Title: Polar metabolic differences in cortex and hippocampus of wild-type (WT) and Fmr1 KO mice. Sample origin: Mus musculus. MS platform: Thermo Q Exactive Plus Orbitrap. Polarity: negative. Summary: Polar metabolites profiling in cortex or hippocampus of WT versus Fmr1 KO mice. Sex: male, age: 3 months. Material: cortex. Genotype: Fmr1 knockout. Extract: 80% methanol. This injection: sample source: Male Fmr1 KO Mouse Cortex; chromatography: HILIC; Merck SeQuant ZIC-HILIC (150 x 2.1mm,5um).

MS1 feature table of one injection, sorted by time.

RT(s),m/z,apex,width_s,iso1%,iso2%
455,149.044,9.2e4,17,-,-
455,420.992,4.8e4,12,-,-
455,133.991,3.8e4,30,-,-
455,120.011,3.4e4,17,-,-
455,250.987,3.1e4,13,-,-
455,307.067,2.1e5,15,21,-
455,320.092,8.8e4,16,17,-
455,399.010,8.8e4,12,14,25
456,276.979,3.0e5,13,-,-
456,252.066,1.7e5,26,-,-
456,253.093,1.6e5,16,12,-
456,354.956,1.2e5,14,-,-
456,373.018,1.2e5,12,10,-
456,258.968,1.0e5,12,-,-
456,372.971,6.3e4,25,12,-
456,174.946,5.0e4,15,-,-
456,349.091,4.8e4,17,-,-
456,236.005,4.3e4,12,-,-
456,163.024,3.7e4,15,-,-
457,376.136,1.1e5,16,-,-
457,389.013,6.5e4,13,-,-
458,189.003,3.3e5,27,-,-
458,211.039,9.1e4,22,-,-
458,554.150,8.8e4,12,21,-
458,161.008,8.7e4,33,-,-
458,188.956,4.7e4,16,-,-
458,133.013,4.5e4,19,-,-
459,348.087,3.3e5,18,-,-
459,95.979,1.5e5,189,-,-
459,325.095,1.2e5,12,15,-
459,209.030,7.4e4,33,-,-
459,788.091,4.0e4,13,-,-
459,358.126,3.7e4,23,-,-
459,917.481,3.4e4,10,-,-
460,490.098,5.4e4,13,-,-
460,324.099,3.6e4,12,-,-
461,111.008,2.6e5,74,-,-
461,80.964,1.8e5,23,-,-
461,110.975,1.3e5,20,-,-
461,217.083,1.1e5,16,-,-
